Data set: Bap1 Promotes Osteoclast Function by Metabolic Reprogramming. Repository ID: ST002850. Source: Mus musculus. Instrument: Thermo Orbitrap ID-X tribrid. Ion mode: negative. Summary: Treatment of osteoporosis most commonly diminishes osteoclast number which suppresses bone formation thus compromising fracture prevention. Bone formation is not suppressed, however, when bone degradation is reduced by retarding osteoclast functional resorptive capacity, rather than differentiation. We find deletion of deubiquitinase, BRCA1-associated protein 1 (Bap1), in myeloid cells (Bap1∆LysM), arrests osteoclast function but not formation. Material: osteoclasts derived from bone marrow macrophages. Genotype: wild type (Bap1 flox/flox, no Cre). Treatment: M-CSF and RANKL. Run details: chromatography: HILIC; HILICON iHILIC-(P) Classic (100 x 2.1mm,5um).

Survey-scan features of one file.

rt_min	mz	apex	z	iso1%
0.87	301.217	7.1e4	-	-
0.87	557.288	6.7e4	-	-
0.87	325.311	6.2e4	-	-
0.87	772.518	5.8e4	-	-
0.87	90.010	5.6e4	-	-
0.87	888.561	5.4e4	-	-
0.87	824.547	5.2e4	-	-
0.87	277.145	5.0e4	-	-
0.87	845.526	5.0e4	-	-
0.87	235.171	4.9e4	-	-
0.87	255.197	4.5e4	-	-
0.87	249.150	4.1e4	-	-
0.87	283.282	4.1e4	-	-
0.87	227.165	3.6e4	-	-
0.90	255.233	3.9e7	1	18
0.90	283.264	3.6e7	1	20
0.90	157.123	2.8e6	-	-
0.90	227.202	1.8e6	1	15
0.90	281.249	1.5e6	1	17
0.90	269.249	5.9e5	1	21
0.90	253.218	4.5e5	1	19
0.90	213.186	2.6e5	-	-
0.90	311.296	2.5e5	-	-
0.90	810.532	2.4e5	1	82
0.90	298.239	2.2e5	-	-
0.90	269.213	2.1e5	1	14
0.90	279.233	2.0e5	1	15
0.90	257.176	1.9e5	-	-
0.90	365.117	1.5e5	-	-
0.90	242.221	1.5e5	-	-
0.90	267.233	1.5e5	-	-
0.90	857.521	1.4e5	1	72
0.90	331.264	1.1e5	-	-
0.90	200.174	1.0e5	-	-
0.90	313.238	8.7e4	-	-
0.90	636.276	7.4e4	-	-
0.90	70.817	7.4e4	-	-
0.90	225.186	7.1e4	-	-
0.90	209.155	6.2e4	-	-
0.90	239.202	6.2e4	-	-
0.90	70.816	5.9e4	-	-
0.90	356.255	5.8e4	-	-
0.90	832.516	5.8e4	-	-
0.90	664.308	5.1e4	-	-
0.90	94.005	4.9e4	-	-
0.90	121.029	4.9e4	-	-
0.90	173.118	4.7e4	-	-
0.90	213.150	4.2e4	-	-
0.90	881.516	4.2e4	-	-
0.90	297.280	4.0e4	-	-
0.90	315.254	4.0e4	-	-
0.90	143.108	4.0e4	-	-
0.90	118.992	3.7e4	-	-
0.93	185.155	3.2e5	1	15
0.93	249.114	2.4e5	1	15
0.93	303.138	2.1e5	-	-
0.93	172.142	1.5e5	-	-
0.93	93.009	1.4e5	-	-
0.93	357.149	7.3e4	-	-
0.93	155.108	6.0e4	-	-
0.93	329.190	5.2e4	-	-
0.93	187.007	4.6e4	-	-
0.93	299.202	4.5e4	-	-
0.93	197.155	4.5e4	-	-
0.93	185.118	4.5e4	-	-
0.93	241.145	4.3e4	-	-
0.96	321.095	1.1e6	1	11
0.96	143.108	5.9e5	1	9
0.96	112.986	3.1e5	-	-
0.96	619.290	1.6e5	-	-
0.96	524.300	1.5e5	1	32
0.96	126.020	9.0e4	-	-
0.96	159.066	7.8e4	-	-
0.96	270.208	5.1e4	-	-
0.96	177.092	4.4e4	-	-
0.96	157.127	4.3e4	-	-
0.96	145.087	3.8e4	-	-
0.98	243.180	2.6e5	-	-
0.98	129.092	2.2e5	-	-
0.98	129.056	1.9e5	-	-
0.98	599.321	1.8e5	-	-
0.98	171.103	1.5e5	-	-
0.98	787.434	8.3e4	1	42
0.98	163.076	7.3e4	-	-
0.98	314.208	6.8e4	-	-
0.98	300.157	6.4e4	-	-
0.98	344.219	4.9e4	-	-
0.98	187.098	4.3e4	-	-
0.98	243.172	4.3e4	-	-
0.98	107.025	4.1e4	-	-
1.01	171.012	4.9e5	1	8
1.01	388.155	4.4e5	1	23
1.01	286.177	1.8e5	-	-
1.01	330.203	1.6e5	1	15
1.01	722.513	1.6e5	1	40
1.01	748.526	1.6e5	1	51
1.01	229.156	8.5e4	-	-
1.01	746.512	8.0e4	-	-
1.01	764.523	6.4e4	-	-
1.01	76.970	5.9e4	-	-
